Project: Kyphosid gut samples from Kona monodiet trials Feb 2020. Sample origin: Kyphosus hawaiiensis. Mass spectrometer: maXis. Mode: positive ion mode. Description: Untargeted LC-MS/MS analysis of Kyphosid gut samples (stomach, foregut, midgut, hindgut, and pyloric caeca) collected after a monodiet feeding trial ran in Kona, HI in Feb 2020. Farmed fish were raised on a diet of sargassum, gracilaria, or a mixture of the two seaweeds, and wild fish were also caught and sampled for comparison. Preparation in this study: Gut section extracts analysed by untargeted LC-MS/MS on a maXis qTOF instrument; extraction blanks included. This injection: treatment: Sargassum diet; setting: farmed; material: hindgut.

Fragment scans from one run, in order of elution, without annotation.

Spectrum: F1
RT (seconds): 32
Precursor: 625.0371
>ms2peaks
[623.0318, 18]
[622.0287, 100]
[558.0165, 4]
[540.0060, 11]
[477.9888, 5]
[475.9934, 3]
[455.9869, 2]
[393.9717, 3]
END

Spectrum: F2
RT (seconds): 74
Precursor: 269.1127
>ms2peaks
[182.0811, 4]
[165.0546, 12]
[153.0592, 7]
[153.0408, 6]
[152.0571, 100]
[147.0437, 4]
[136.0752, 20]
[135.0311, 16]
[123.0449, 9]
[110.0356, 4]
END

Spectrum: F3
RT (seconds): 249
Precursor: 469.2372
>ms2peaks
[261.0900, 36]
[247.1689, 29]
[243.0796, 100]
[217.0640, 36]
[207.1377, 19]
[158.0648, 22]
[140.0526, 24]
[120.0814, 27]
[114.0366, 21]
[86.0973, 52]
END

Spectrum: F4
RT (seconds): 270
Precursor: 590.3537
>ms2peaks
[470.2640, 37]
[469.2511, 21]
[468.2490, 100]
[346.1846, 11]
[345.1812, 66]
[344.1724, 30]
[343.1656, 21]
[229.1547, 14]
[166.0867, 8]
[120.0807, 8]
END

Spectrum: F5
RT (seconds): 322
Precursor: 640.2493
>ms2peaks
[561.1861, 5]
[407.1862, 7]
[397.0294, 8]
[379.0193, 5]
[366.0367, 3]
[322.9928, 12]
[258.2152, 21]
[257.2116, 100]
[183.1717, 3]
[155.0093, 4]
END

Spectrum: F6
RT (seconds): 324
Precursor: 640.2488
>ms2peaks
[561.1855, 5]
[407.1826, 4]
[397.0300, 10]
[379.0207, 8]
[322.9914, 13]
[261.0361, 4]
[259.2175, 5]
[258.2133, 18]
[257.2111, 100]
END

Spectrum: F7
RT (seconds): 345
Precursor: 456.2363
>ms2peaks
[399.3164, 5]
[284.2207, 17]
[272.2303, 22]
[271.2261, 100]
[184.0747, 13]
[173.0211, 11]
[155.0096, 17]
[98.9856, 8]
[88.0407, 7]
END

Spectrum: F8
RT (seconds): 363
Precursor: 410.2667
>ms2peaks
[410.2652, 6]
[392.2574, 6]
[336.2285, 6]
[257.2676, 3]
[256.2628, 28]
[239.2558, 17]
[238.2532, 100]
[155.0099, 9]
[98.9856, 3]
[84.0824, 2]
END

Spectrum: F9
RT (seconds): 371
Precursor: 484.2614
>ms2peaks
[482.3234, 11]
[424.1935, 7]
[423.1884, 41]
[300.2611, 10]
[299.2582, 57]
[185.9878, 7]
[184.0730, 100]
[167.9792, 14]
[124.9377, 4]
[104.1078, 29]
END

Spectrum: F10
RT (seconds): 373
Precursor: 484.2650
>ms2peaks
[482.3230, 9]
[423.1898, 25]
[312.2531, 5]
[300.2619, 11]
[299.2583, 52]
[185.0760, 8]
[184.0732, 100]
[167.9797, 8]
[124.9999, 6]
[104.1077, 22]
END

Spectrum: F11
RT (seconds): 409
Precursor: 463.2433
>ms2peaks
[463.2444, 88]
[389.2099, 9]
[371.1939, 26]
[311.2591, 7]
[292.2993, 32]
[252.0300, 10]
[251.0295, 75]
[195.0023, 50]
[177.9952, 8]
[176.9919, 100]
END

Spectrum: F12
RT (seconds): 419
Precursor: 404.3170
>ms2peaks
[360.3267, 10]
[359.3135, 17]
[358.3094, 100]
[341.3022, 8]
[340.2985, 16]
[120.0803, 16]
[119.0721, 7]
END

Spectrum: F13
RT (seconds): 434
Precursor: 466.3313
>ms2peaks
[466.3323, 16]
[463.3019, 8]
[313.2720, 22]
[312.3256, 33]
[295.3196, 34]
[294.3158, 100]
[221.1512, 15]
[165.0914, 15]
[155.0100, 58]
[151.0752, 13]
END

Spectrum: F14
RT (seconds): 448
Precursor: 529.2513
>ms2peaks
[529.2509, 44]
[439.2102, 5]
[438.2077, 24]
[437.2034, 100]
[342.3080, 8]
[341.3032, 21]
[216.9837, 6]
[199.9788, 5]
[198.9738, 95]
[195.0015, 4]
END

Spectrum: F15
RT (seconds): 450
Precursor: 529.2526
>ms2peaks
[529.2484, 36]
[438.2070, 23]
[437.2036, 100]
[342.3076, 8]
[341.3046, 17]
[339.2889, 7]
[216.9859, 6]
[198.9743, 89]
[195.0026, 6]
[155.0108, 5]
END

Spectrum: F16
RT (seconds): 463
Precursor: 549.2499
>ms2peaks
[549.2496, 100]
[547.4923, 23]
[547.2340, 6]
[546.4882, 47]
[534.2242, 7]
[529.4772, 4]
[528.4794, 11]
[505.2261, 5]
[477.2639, 5]
[476.2557, 10]
END

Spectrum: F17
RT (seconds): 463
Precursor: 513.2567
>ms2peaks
[513.2567, 40]
[422.2124, 21]
[421.2095, 97]
[369.3381, 6]
[340.2939, 17]
[339.2905, 68]
[216.9856, 9]
[199.9784, 6]
[198.9738, 100]
[155.0113, 9]
END

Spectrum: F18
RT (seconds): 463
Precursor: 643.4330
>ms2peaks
[643.4341, 100]
[641.4182, 39]
[640.4028, 3]
[625.4254, 2]
[465.2374, 1]
[347.1973, 1]
[275.1814, 1]
[247.1478, 1]
[179.1043, 1]
[171.1172, 2]
END

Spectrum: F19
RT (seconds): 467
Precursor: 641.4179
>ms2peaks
[641.4173, 100]
[639.3988, 1]
[623.4057, 1]
[549.3562, 1]
[198.9732, 1]
END

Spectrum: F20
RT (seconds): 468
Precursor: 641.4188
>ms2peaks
[641.4175, 100]
[639.3996, 1]
[624.4092, 1]
[623.4075, 1]
[421.2111, 1]
[313.2752, 1]
END

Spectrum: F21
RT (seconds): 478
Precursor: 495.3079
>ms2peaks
[493.2347, 2]
[327.2882, 4]
[229.0473, 5]
[195.0020, 2]
[173.0217, 14]
[156.0135, 7]
[155.0098, 100]
[109.1010, 3]
[98.9852, 43]
[95.0871, 3]
END

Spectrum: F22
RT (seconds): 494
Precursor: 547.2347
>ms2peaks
[547.2338, 100]
[545.5024, 6]
[545.2325, 5]
[528.4716, 5]
[506.2290, 5]
[505.2238, 10]
[475.2458, 4]
[474.2413, 6]
[459.2204, 3]
[123.1165, 7]
END

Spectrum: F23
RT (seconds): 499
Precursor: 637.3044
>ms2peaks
[637.3078, 29]
[634.5226, 17]
[582.2477, 23]
[581.3630, 26]
[581.2407, 100]
[526.1837, 14]
[525.1758, 36]
[393.0880, 33]
[337.0255, 33]
[115.0881, 12]
END

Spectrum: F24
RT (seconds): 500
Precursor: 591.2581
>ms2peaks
[591.2597, 100]
[576.2402, 6]
[547.2703, 15]
[532.2438, 10]
[531.2426, 31]
[516.2239, 6]
[515.2416, 5]
[488.2525, 9]
[486.2391, 9]
[485.2368, 6]
END

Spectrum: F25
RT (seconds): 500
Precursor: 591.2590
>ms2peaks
[591.2602, 100]
[589.2462, 8]
[576.2420, 11]
[547.2723, 10]
[532.2390, 12]
[531.2399, 41]
[515.2476, 13]
[513.2338, 7]
[488.2539, 9]
[486.2400, 15]
END

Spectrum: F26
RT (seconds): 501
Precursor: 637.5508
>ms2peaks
[637.5512, 31]
[582.2463, 37]
[581.3536, 31]
[581.2435, 100]
[525.1781, 41]
[395.3267, 23]
[393.0884, 35]
[377.3155, 33]
[254.2475, 27]
[115.0870, 48]
END

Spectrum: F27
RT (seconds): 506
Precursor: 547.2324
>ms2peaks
[547.2333, 100]
[545.4976, 9]
[545.2191, 63]
[501.2318, 17]
[486.2058, 9]
[474.2413, 8]
[472.2263, 8]
[457.2353, 10]
[444.2288, 8]
[123.1168, 11]
END

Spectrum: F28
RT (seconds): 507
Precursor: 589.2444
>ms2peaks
[589.2452, 100]
[534.2581, 9]
[533.2553, 56]
[531.2349, 5]
[530.2274, 7]
[529.2242, 11]
[505.2253, 4]
[485.2341, 5]
[461.2370, 6]
[460.2269, 6]
END

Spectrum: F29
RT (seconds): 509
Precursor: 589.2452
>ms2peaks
[589.2449, 30]
[565.2816, 7]
[564.2368, 6]
[534.2582, 15]
[533.2555, 100]
[505.2244, 11]
[492.2530, 4]
[461.2334, 9]
[460.2255, 11]
[447.2161, 4]
END

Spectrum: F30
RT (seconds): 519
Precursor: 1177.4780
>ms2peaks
[592.2600, 2]
[591.2537, 11]
[590.2478, 40]
[589.2445, 100]
[588.2322, 19]
[587.2294, 39]
END

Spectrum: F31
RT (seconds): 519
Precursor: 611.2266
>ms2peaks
[611.2269, 100]
[609.3408, 7]
[609.2671, 14]
[609.2115, 88]
[537.2265, 7]
[535.2088, 24]
[533.1967, 21]
[351.3031, 7]
[142.9384, 72]
[115.0864, 11]
END

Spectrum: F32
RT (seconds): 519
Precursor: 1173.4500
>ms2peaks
[591.2530, 6]
[590.2480, 33]
[589.2445, 100]
[588.2318, 35]
[587.2292, 95]
END

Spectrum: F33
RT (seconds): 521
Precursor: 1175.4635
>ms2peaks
[592.2576, 2]
[591.2543, 9]
[590.2479, 30]
[589.2443, 85]
[588.2319, 41]
[587.2291, 100]
END

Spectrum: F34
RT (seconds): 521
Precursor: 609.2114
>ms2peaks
[609.2097, 75]
[539.2407, 6]
[537.2233, 7]
[535.2050, 15]
[534.1984, 9]
[533.1926, 17]
[369.3098, 6]
[160.9497, 6]
[142.9389, 100]
[115.0871, 9]
END

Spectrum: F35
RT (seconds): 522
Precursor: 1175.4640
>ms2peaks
[592.2609, 3]
[591.2551, 12]
[590.2473, 36]
[589.2444, 100]
[588.2323, 28]
[587.2290, 68]
END

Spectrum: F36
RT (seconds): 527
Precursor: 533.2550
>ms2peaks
[533.2542, 100]
[531.2390, 47]
[518.2307, 17]
[509.2913, 27]
[507.2756, 28]
[460.2626, 19]
[449.2341, 11]
[447.2201, 11]
[437.2717, 13]
[435.2549, 12]
END

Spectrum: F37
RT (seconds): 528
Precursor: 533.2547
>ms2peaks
[533.2545, 100]
[531.2395, 70]
[519.2357, 8]
[518.2332, 19]
[509.2907, 10]
[507.2741, 20]
[460.2630, 21]
[447.2170, 11]
[445.2378, 10]
[435.2551, 9]
END

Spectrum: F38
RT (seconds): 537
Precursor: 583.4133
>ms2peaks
[583.4085, 41]
[543.2425, 51]
[511.2127, 100]
[484.2269, 78]
[483.2170, 81]
[481.2007, 39]
[455.2297, 51]
[193.0861, 40]
[184.8902, 48]
[165.0924, 59]
END

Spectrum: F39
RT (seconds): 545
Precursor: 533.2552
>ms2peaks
[533.2548, 100]
[531.2394, 22]
[518.2307, 1]
[505.2589, 2]
[461.2668, 4]
[460.2623, 8]
[459.2522, 2]
[458.2467, 2]
[446.2459, 2]
[445.2391, 2]
END

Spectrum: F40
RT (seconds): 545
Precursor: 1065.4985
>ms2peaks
[535.2612, 7]
[534.2581, 36]
[533.2551, 100]
[532.2426, 16]
[531.2395, 36]
END

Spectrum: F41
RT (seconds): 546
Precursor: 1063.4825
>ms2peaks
[535.2607, 4]
[534.2578, 28]
[533.2539, 82]
[532.2421, 39]
[531.2392, 100]
END

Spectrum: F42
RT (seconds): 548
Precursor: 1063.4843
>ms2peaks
[535.2607, 2]
[534.2575, 13]
[533.2534, 40]
[532.2424, 37]
[531.2393, 100]
END

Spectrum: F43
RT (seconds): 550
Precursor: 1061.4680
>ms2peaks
[534.2576, 8]
[533.2531, 27]
[532.2427, 36]
[531.2396, 100]
[530.2267, 7]
[529.2238, 17]
END

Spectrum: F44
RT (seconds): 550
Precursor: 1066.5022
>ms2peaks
[535.2617, 6]
[534.2572, 32]
[533.2529, 77]
[532.2426, 67]
[531.2391, 100]
[530.2295, 5]
[529.2244, 4]
END

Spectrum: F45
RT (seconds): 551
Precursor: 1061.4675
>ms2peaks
[534.2573, 8]
[533.2529, 25]
[532.2421, 36]
[531.2385, 100]
[530.2264, 28]
[529.2236, 59]
END

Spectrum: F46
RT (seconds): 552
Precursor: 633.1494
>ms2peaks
[633.1491, 100]
[576.2056, 6]
[575.1998, 7]
[573.1830, 9]
[495.4937, 7]
[494.4933, 41]
[476.4840, 5]
[357.0705, 4]
[356.0717, 5]
[355.0644, 3]
END

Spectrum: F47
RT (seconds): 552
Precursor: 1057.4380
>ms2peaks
[534.2579, 2]
[533.2524, 11]
[532.2419, 22]
[531.2387, 76]
[530.2267, 35]
[529.2236, 100]
END

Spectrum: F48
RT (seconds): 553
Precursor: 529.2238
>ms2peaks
[529.2238, 100]
[501.2286, 2]
[485.2338, 1]
[459.2520, 3]
[458.2448, 7]
[457.2368, 8]
[456.2313, 14]
[443.2209, 2]
[442.2147, 4]
[441.2075, 3]
END

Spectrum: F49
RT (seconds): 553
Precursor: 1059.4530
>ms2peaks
[534.2574, 2]
[533.2513, 7]
[532.2420, 13]
[531.2378, 40]
[530.2269, 35]
[529.2236, 100]
END

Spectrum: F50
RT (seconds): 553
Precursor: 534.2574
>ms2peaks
[534.2569, 10]
[532.2419, 58]
[531.2376, 100]
[461.2660, 3]
[460.2605, 7]
[459.2512, 9]
[458.2460, 13]
[445.2365, 2]
[444.2279, 3]
[443.2194, 4]
END

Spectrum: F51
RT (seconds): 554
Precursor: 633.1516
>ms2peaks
[633.1507, 100]
[631.4674, 8]
[630.4517, 3]
[630.2760, 20]
[629.4353, 3]
[495.4940, 5]
[494.4908, 36]
[357.0678, 3]
[355.0757, 3]
[300.0670, 3]
END

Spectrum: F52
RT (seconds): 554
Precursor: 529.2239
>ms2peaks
[529.2237, 100]
[501.2282, 2]
[485.2336, 1]
[483.2174, 2]
[458.2439, 4]
[457.2367, 8]
[456.2315, 15]
[443.2200, 2]
[442.2148, 4]
[441.2079, 4]
END

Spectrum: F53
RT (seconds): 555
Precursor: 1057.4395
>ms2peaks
[533.2532, 3]
[532.2405, 5]
[531.2363, 18]
[530.2270, 36]
[529.2238, 100]
END

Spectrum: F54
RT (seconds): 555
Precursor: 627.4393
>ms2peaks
[627.4374, 100]
[625.5562, 2]
[625.0293, 2]
[624.0316, 8]
[560.0266, 2]
[379.3262, 2]
[359.0305, 2]
[299.0585, 1]
[223.0652, 2]
[115.0885, 3]
END

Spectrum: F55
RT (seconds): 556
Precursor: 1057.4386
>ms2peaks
[534.2583, 2]
[533.2541, 8]
[532.2411, 6]
[531.2367, 21]
[530.2275, 34]
[529.2234, 100]
END

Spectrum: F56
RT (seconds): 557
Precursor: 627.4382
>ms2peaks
[627.4377, 100]
[625.5502, 2]
[625.4333, 2]
[625.0419, 2]
[624.5795, 1]
[624.0292, 8]
[542.0086, 1]
[379.3355, 1]
[355.0699, 1]
[115.0890, 2]
END

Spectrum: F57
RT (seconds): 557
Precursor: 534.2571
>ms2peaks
[534.2581, 35]
[532.2417, 57]
[531.2372, 100]
[518.2299, 13]
[517.2268, 5]
[461.2676, 4]
[460.2613, 9]
[459.2504, 7]
[458.2451, 13]
[445.2354, 5]
END

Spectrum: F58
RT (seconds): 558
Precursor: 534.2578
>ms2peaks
[534.2579, 36]
[532.2415, 57]
[531.2374, 100]
[519.2356, 4]
[518.2321, 14]
[461.2648, 5]
[460.2616, 12]
[459.2500, 8]
[458.2435, 14]
[445.2371, 5]
END

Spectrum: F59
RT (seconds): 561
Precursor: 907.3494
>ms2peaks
[907.3493, 100]
[656.9163, 1]
[656.4141, 1]
[573.1794, 1]
[520.2730, 1]
[515.1957, 1]
END

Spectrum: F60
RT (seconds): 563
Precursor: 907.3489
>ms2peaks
[907.3489, 100]
[703.4137, 1]
[575.1991, 1]
[520.2761, 1]
[514.8275, 1]
END

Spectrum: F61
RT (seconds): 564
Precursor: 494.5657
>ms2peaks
[494.5652, 100]
[346.7869, 2]
[242.8487, 5]
[242.2807, 3]
[184.8917, 7]
[155.0093, 5]
[98.9855, 5]
END

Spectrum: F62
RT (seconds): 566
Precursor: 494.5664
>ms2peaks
[494.5660, 100]
[242.8500, 4]
[242.2818, 2]
[184.8891, 7]
[155.0103, 7]
[98.9842, 3]
END

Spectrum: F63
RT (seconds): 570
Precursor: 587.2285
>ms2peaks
[587.2300, 100]
[545.2522, 13]
[529.2219, 20]
[527.2087, 16]
[513.2313, 18]
[511.2118, 12]
[485.2379, 14]
[484.2217, 13]
[441.2978, 18]
[193.0878, 15]
END

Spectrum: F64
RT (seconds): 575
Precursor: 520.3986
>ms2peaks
[520.3956, 100]
[334.2338, 5]
[320.2228, 6]
[184.8878, 11]
[176.9950, 6]
[155.0101, 10]
END

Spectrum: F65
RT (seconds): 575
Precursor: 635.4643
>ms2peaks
[635.4600, 100]
[549.4302, 5]
[548.4318, 15]
[495.4411, 7]
[494.4921, 6]
[441.2979, 12]
[421.2690, 8]
[407.2540, 6]
[401.3039, 7]
[320.2188, 5]
END

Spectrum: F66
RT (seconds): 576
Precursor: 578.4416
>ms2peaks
[578.4399, 100]
[575.3334, 6]
[442.2982, 6]
[417.2379, 5]
[401.3006, 8]
[320.2196, 14]
[252.8784, 5]
[184.8868, 6]
[159.1032, 8]
[104.9930, 6]
END

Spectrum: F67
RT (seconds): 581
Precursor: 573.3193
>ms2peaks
[573.3206, 100]
[571.4573, 4]
[509.3621, 6]
[492.3499, 5]
[491.3483, 20]
[476.3231, 10]
[470.3750, 3]
[223.0719, 9]
[126.9443, 20]
[125.9365, 7]
END

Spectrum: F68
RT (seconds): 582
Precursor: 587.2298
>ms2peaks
[587.2282, 100]
[545.2513, 12]
[543.2367, 18]
[529.2231, 11]
[527.2084, 8]
[513.2263, 10]
[511.2110, 14]
[485.2279, 9]
[484.2310, 16]
[483.2078, 8]
END

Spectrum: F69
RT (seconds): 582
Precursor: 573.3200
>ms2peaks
[573.3198, 100]
[571.4401, 6]
[493.3661, 6]
[492.3576, 8]
[491.3448, 17]
[476.3242, 5]
[469.3630, 4]
[223.0711, 17]
[126.9441, 16]
[125.9365, 15]
END

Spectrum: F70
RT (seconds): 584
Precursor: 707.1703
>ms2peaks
[707.1672, 100]
[705.4985, 2]
[704.5723, 3]
[703.5599, 2]
[573.3227, 3]
[357.0648, 5]
[355.0634, 2]
[301.0560, 2]
[299.0622, 2]
[184.8907, 3]
END

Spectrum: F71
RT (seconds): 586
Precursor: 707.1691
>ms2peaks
[707.1686, 100]
[705.3856, 2]
[704.5657, 1]
[703.5700, 1]
[573.3247, 3]
[361.0274, 3]
[357.0652, 3]
[355.0653, 2]
[285.0100, 1]
[223.0642, 2]
END

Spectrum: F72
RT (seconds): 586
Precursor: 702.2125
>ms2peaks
[700.4984, 28]
[699.4916, 72]
[534.4110, 66]
[429.0862, 29]
[360.0296, 29]
[359.0299, 54]
[356.0708, 27]
[355.0685, 100]
[299.0608, 38]
[223.0624, 56]
END

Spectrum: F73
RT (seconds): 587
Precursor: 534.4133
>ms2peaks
[534.4142, 100]
[532.2402, 23]
[531.2379, 37]
[518.2349, 5]
[460.2636, 6]
[459.2525, 5]
[458.2490, 6]
[445.2407, 4]
[321.2239, 3]
[320.2184, 13]
END

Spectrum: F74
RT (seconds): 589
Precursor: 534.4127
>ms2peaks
[534.4136, 100]
[532.2433, 16]
[531.2401, 33]
[518.2259, 2]
[460.2627, 7]
[459.2510, 3]
[458.2516, 3]
[320.2196, 8]
[282.2782, 2]
[80.9494, 2]
END

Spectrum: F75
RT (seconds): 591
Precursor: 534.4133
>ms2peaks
[534.4125, 100]
[532.2422, 18]
[531.2399, 35]
[461.2710, 3]
[460.2647, 6]
[459.2498, 3]
[458.2491, 3]
[445.2440, 3]
[321.2246, 2]
[320.2205, 12]
END

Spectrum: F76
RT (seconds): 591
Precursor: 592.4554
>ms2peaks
[592.4556, 100]
[590.4289, 2]
[590.2480, 2]
[589.2446, 5]
[485.2346, 2]
[455.3120, 4]
[335.2379, 5]
[334.2360, 22]
[281.2095, 3]
[252.8739, 1]
END

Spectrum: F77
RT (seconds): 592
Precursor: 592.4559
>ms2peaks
[592.4553, 100]
[590.4377, 1]
[590.2438, 4]
[589.2460, 4]
[455.3132, 2]
[335.2379, 4]
[334.2350, 18]
[284.8139, 2]
[281.2090, 2]
[184.8895, 2]
END

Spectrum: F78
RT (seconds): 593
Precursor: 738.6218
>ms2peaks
[738.6234, 100]
[736.6069, 10]
[735.4724, 3]
[673.4882, 3]
[672.4623, 7]
[671.4601, 13]
[641.4573, 5]
[599.5013, 7]
[556.3987, 3]
[237.1033, 3]
END

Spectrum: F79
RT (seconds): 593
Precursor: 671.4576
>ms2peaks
[671.4566, 100]
[642.4470, 33]
[641.4465, 59]
[556.3958, 9]
[526.4186, 9]
[413.2386, 6]
[400.2291, 7]
[399.2240, 21]
[369.2459, 6]
[287.1980, 6]
END

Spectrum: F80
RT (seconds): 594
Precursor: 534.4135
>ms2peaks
[534.4131, 100]
[532.2413, 6]
[531.2400, 11]
[477.3935, 2]
[460.2657, 2]
[458.2420, 2]
[334.2384, 1]
[324.2129, 1]
[320.2225, 3]
[306.2047, 7]
END

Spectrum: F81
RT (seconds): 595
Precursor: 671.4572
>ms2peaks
[671.4597, 100]
[642.4498, 27]
[641.4476, 87]
[614.4359, 16]
[526.4221, 11]
[414.2403, 8]
[413.2382, 19]
[400.2201, 8]
[399.2231, 18]
[287.1980, 13]
END

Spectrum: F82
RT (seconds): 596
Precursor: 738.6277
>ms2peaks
[738.6257, 100]
[736.6071, 14]
[691.5173, 4]
[672.4649, 6]
[671.4565, 20]
[642.4448, 3]
[641.4449, 5]
[599.5072, 5]
[474.3813, 4]
[184.8885, 3]
END

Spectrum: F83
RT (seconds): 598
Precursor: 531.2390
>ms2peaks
[531.2392, 100]
[529.2238, 95]
[518.2293, 7]
[460.2667, 10]
[459.2500, 6]
[458.2478, 14]
[457.2357, 7]
[456.2317, 12]
[306.2029, 9]
[90.9773, 6]
END

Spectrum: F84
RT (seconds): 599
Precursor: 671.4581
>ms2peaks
[671.4567, 100]
[643.4590, 10]
[642.4498, 27]
[641.4485, 83]
[526.4155, 8]
[443.2464, 7]
[414.2422, 8]
[413.2401, 37]
[399.2238, 7]
[273.1773, 13]
END

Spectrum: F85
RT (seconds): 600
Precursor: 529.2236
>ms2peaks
[529.2235, 100]
[458.2452, 8]
[457.2368, 8]
[456.2310, 14]
[269.2672, 8]
[268.2634, 24]
[264.2711, 9]
[256.2625, 12]
[226.9513, 9]
[158.9659, 8]
END

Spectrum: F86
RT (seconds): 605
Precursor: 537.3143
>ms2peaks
[535.2674, 7]
[534.2511, 8]
[470.3318, 32]
[469.3256, 100]
[409.3062, 4]
[282.2770, 7]
[123.0407, 4]
[104.9929, 25]
END

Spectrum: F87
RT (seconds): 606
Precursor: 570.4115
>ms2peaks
[570.4100, 100]
[443.3120, 2]
[358.2268, 1]
[357.2225, 9]
[356.2173, 30]
[344.2071, 2]
[343.2044, 10]
[342.2013, 47]
[328.1859, 3]
[144.0028, 1]
END

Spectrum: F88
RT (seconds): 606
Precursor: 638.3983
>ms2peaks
[571.4157, 40]
[570.4103, 100]
[470.3291, 19]
[469.3266, 86]
[443.3086, 12]
[342.2020, 23]
[294.2442, 12]
[237.2216, 12]
[145.0603, 13]
[104.9930, 21]
END

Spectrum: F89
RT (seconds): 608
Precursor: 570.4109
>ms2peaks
[570.4103, 100]
[567.4070, 2]
[357.2225, 6]
[356.2181, 23]
[343.2055, 10]
[342.2640, 2]
[342.2029, 43]
[328.2488, 3]
[273.1848, 4]
[106.0500, 6]
END

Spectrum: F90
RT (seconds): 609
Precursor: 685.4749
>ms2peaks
[685.4744, 100]
[657.4730, 5]
[656.4686, 24]
[655.4628, 59]
[570.4129, 13]
[540.4370, 6]
[443.2478, 8]
[414.2443, 5]
[413.2403, 21]
[287.1961, 10]
END

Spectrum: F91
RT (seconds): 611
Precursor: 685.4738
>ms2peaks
[685.4729, 100]
[657.4720, 7]
[656.4654, 30]
[655.4642, 74]
[570.4139, 5]
[540.4377, 7]
[443.2511, 9]
[414.2404, 9]
[413.2385, 29]
[287.1958, 13]
END

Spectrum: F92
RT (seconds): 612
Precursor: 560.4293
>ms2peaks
[560.4296, 100]
[429.3275, 3]
[334.2377, 3]
[333.2229, 3]
[332.2214, 8]
[264.2661, 3]
[226.9518, 3]
[200.9524, 3]
[158.9637, 4]
[90.9768, 3]
END

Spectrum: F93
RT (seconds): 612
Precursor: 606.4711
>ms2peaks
[606.4720, 100]
[604.4894, 16]
[603.4128, 7]
[558.5106, 8]
[557.5081, 10]
[469.3246, 9]
[335.2419, 6]
[334.2348, 21]
END

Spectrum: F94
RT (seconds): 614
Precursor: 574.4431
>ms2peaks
[574.4439, 100]
[572.4141, 5]
[571.4137, 21]
[357.2227, 7]
[356.2157, 3]
[343.2084, 9]
[342.2026, 6]
[334.2363, 7]
[200.9524, 4]
[106.0495, 3]
END

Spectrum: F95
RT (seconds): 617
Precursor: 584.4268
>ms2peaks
[584.4257, 100]
[371.2363, 2]
[370.2334, 4]
[356.2202, 3]
[344.2086, 2]
[343.2051, 11]
[342.2025, 63]
[287.1982, 2]
[264.2710, 2]
[120.0038, 2]
END

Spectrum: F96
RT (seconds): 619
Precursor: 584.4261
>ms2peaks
[584.4262, 100]
[581.2842, 4]
[527.2032, 4]
[511.2192, 4]
[483.2184, 5]
[457.3265, 4]
[356.2172, 15]
[343.2060, 14]
[342.2012, 58]
[264.2710, 5]
END

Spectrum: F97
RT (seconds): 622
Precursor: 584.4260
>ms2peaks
[584.4263, 100]
[357.2215, 9]
[356.2171, 52]
[343.2061, 5]
[342.2646, 2]
[342.2013, 32]
[273.1806, 1]
[237.2223, 2]
[144.0029, 2]
[106.0512, 3]
END

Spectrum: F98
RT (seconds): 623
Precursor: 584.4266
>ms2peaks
[584.4256, 100]
[357.2210, 14]
[356.2175, 68]
[342.2643, 4]
[342.2013, 4]
[324.2538, 1]
[273.1810, 2]
[237.2207, 1]
[106.0506, 4]
END

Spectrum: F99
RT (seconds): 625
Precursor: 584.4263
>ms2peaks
[584.4261, 100]
[358.2216, 2]
[357.2210, 15]
[356.2179, 76]
[342.2021, 3]
[273.1806, 2]
[120.0028, 2]
END

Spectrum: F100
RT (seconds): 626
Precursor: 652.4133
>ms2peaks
[650.4033, 8]
[586.4351, 8]
[585.4293, 40]
[584.4265, 100]
[357.2200, 5]
[356.2180, 25]
END
